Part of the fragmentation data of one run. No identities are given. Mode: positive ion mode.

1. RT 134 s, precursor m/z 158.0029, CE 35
strong (>30%): 117.024
medium (5-30%): 107.059

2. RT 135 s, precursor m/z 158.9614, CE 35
strong (>30%): 97.030
medium (5-30%): 107.045 114.967 117.008 118.108 128.959
weak (<5%): 101.059

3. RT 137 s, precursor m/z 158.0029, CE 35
strong (>30%): 117.007
medium (5-30%): 107.061

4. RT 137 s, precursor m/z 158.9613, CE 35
strong (>30%): 96.991 117.007
medium (5-30%): 107.109 115.001 118.007 129.046
weak (<5%): 101.045

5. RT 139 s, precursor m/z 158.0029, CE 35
strong (>30%): 117.061
medium (5-30%): 107.049

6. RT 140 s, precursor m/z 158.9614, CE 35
strong (>30%): 97.011
medium (5-30%): 107.006 115.018 117.048 118.021 129.009
weak (<5%): 101.053

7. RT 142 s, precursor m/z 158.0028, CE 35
strong (>30%): 117.032
medium (5-30%): 107.042

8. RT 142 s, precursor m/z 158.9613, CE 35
strong (>30%): 97.035 117.028
medium (5-30%): 106.995 115.099 118.026 129.005
weak (<5%): 100.992

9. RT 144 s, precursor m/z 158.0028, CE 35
strong (>30%): 117.040
medium (5-30%): 107.040

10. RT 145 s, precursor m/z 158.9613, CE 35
strong (>30%): 97.027 117.020
medium (5-30%): 107.049 115.030 118.017 129.067
weak (<5%): 100.989

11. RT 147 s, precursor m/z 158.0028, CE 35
strong (>30%): 107.067 117.026

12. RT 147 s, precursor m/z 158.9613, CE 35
strong (>30%): 97.003
medium (5-30%): 107.028 115.013 117.004 118.015 129.018
weak (<5%): 101.005

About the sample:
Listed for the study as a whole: Physcomitrium patens, blank sample
Acquired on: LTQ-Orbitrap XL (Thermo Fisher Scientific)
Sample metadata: tissue: gametophore; organism: Physcomitrium patens; strain: Gransden
Title: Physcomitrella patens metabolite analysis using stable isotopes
